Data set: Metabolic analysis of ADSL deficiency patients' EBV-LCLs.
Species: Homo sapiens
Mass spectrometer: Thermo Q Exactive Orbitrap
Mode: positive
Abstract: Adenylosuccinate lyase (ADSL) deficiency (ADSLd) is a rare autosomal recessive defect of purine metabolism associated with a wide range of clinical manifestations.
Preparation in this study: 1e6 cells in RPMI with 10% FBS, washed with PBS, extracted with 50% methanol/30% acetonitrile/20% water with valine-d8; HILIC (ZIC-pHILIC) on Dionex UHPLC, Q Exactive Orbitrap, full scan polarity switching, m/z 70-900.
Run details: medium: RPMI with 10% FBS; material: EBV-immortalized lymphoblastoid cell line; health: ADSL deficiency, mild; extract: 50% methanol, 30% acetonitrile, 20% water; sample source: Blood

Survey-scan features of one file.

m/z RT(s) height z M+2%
111.117 1027 1.0e6 - -
171.113 1030 6.5e6 - -
139.018 1030 3.6e6 - -
146.980 1030 2.6e6 - -
171.113 1046 5.8e6 - -
171.113 1070 4.7e6 - -
168.946 1074 5.1e6 - -
202.922 1082 1.0e6 - -
168.946 1083 2.8e7 - -
309.203 1084 1.1e6 1 -
128.948 1084 1.0e6 - -
83.060 1086 1.4e6 - -
128.953 1087 1.7e8 1 1
168.946 1087 3.4e7 1 1
234.918 1087 3.1e7 1 1
296.918 1087 1.0e7 - -
380.900 1087 5.6e6 1 3
252.928 1087 5.2e6 1 2
208.938 1087 4.0e6 - -
526.883 1087 3.3e6 1 6
212.936 1087 2.9e6 1 -
464.883 1087 2.9e6 1 4
106.972 1087 2.2e6 - -
610.865 1087 1.4e6 - -
274.910 1088 1.6e7 1 2
318.900 1088 1.0e7 1 2
340.882 1088 5.1e6 1 2
402.882 1088 4.0e6 1 3
548.865 1088 2.5e6 1 5
380.874 1088 2.4e6 1 -
486.865 1088 2.2e6 1 4
424.864 1088 2.1e6 1 -
105.042 1088 1.8e6 1 -
358.918 1088 1.8e6 - -
632.847 1088 1.5e6 1 5
446.846 1088 1.5e6 1 -
570.847 1088 1.2e6 1 4
716.829 1088 1.1e6 1 -
442.901 1088 1.0e6 - -
128.959 1089 1.1e6 - -
358.893 1089 1.1e6 - -
250.892 1096 4.5e6 1 6
290.884 1096 2.1e6 - -
334.874 1096 1.5e6 - -
312.892 1096 1.4e6 - -
144.927 1097 2.5e7 1 7
184.920 1097 5.4e6 - -
266.866 1101 1.8e6 1 14
78.956 1102 2.9e6 - -
200.894 1102 2.6e6 - -
160.901 1103 1.4e7 1 14
282.839 1103 1.1e6 - -
216.868 1106 1.3e6 - -
176.875 1107 6.2e6 1 23
94.930 1107 4.5e6 - -
250.051 1108 4.3e6 1 8
171.113 1111 4.4e6 - -
146.980 1111 1.5e6 - -
146.980 1122 1.7e6 - -
171.113 1126 4.8e6 - -
171.113 1133 5.7e6 - -
189.123 1161 1.1e6 1 -
139.018 1162 2.9e6 - -
146.980 1162 1.6e6 - -
171.113 1182 5.5e6 - -
139.018 1186 3.3e6 - -
171.113 1187 5.6e6 - -
72.081 1187 1.0e6 1 -
171.113 1196 5.8e6 - -
287.222 1196 2.0e6 - -
97.991 1196 1.1e6 - -
305.251 1196 1.1e6 - -
89.107 1198 1.6e6 - -
72.081 1201 1.0e6 - -
171.113 1210 5.4e6 - -
171.113 1226 5.2e6 - -
234.077 1231 5.8e6 1 1
171.113 1242 5.2e6 - -
304.248 1258 5.9e6 - -
171.113 1259 5.6e6 - -
171.113 1265 5.7e6 - -
276.196 1274 1.2e6 1 -
171.113 1275 5.7e6 - -
144.982 1289 7.4e6 - -
146.980 1289 3.3e6 - -
166.097 1296 1.7e6 - -
104.071 1307 3.1e6 - -
144.982 1325 9.6e6 - -
146.980 1325 4.4e6 - -
166.097 1325 2.6e6 - -
171.113 1326 6.0e6 - -
171.113 1338 5.5e6 - -
166.097 1346 2.7e6 - -
171.113 1357 5.5e6 - -
171.113 1376 5.4e6 - -
166.097 1376 3.1e6 - -
101.071 1377 5.5e6 - -
166.098 1393 3.2e6 - -
146.980 1396 3.9e6 - -
171.113 1398 5.9e6 - -
